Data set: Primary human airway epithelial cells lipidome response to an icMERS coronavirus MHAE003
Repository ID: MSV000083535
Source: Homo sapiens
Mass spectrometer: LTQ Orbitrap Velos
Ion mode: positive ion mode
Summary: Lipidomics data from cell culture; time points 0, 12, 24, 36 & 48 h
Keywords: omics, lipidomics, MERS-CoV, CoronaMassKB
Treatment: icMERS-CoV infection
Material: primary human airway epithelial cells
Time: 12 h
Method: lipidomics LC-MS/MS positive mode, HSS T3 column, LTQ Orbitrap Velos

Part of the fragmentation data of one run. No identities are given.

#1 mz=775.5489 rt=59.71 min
120.9659 100
145.9983 21
164.0079 123
184.0729 999
255.2308 136
279.2676 28
283.2625 147
311.2937 171
635.5352 39
733.5116 65

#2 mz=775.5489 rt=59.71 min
184.1465 279
255.3134 107
591.7621 139
633.9140 40
635.7944 236
653.8801 70
663.6354 322
664.5571 47
733.7325 999
758.9435 51

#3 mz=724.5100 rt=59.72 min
561.7366 67
597.0950 70
605.8231 67
663.7305 322
664.7140 999
665.6725 766
667.8950 109
681.7207 662
705.8911 126
706.9711 233

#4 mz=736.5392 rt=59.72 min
184.0729 623
185.0763 184
186.0760 78
227.2003 51
266.2834 999
292.2992 879
495.2556 67
496.2670 48
551.2877 53
608.3796 60

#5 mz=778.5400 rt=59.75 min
388.2943 178
389.4360 335
390.3970 999
392.3820 179
418.3983 519
663.5559 228
720.6702 176
734.7421 358
735.8474 228
760.8870 342

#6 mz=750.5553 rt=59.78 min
390.6719 47
607.8175 210
608.7283 80
609.9198 635
663.6841 999
664.7726 103
690.7985 95
707.8690 124

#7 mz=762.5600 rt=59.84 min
184.1989 927
577.8380 125
607.6321 95
621.7922 49
663.6854 999
664.2955 55
744.0656 31
744.9905 48

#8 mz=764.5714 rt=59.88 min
184.1181 617
185.1471 357
186.1339 144
579.7142 214
584.8043 149
602.8539 135
663.6350 394
664.6661 523
665.7098 999
746.2515 175

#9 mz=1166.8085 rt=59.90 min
536.5137 272
608.7571 312
640.6759 284
767.0155 325
803.6980 318
905.2013 320
1004.1256 290
1091.0854 999
1131.9417 296
1149.0361 928

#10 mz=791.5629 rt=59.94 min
125.0002 23
184.0730 999
185.0766 340
186.0773 244
187.0804 34

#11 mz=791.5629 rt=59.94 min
184.0979 264
185.0830 122
186.0392 62
605.9089 106
606.7297 999
611.7825 47
664.7213 24

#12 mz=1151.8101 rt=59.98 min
449.7480 171
573.7909 602
578.9552 427
604.9689 421
753.0787 700
858.8010 572
947.9756 289
1040.3591 237
1098.5518 999
1147.5563 167
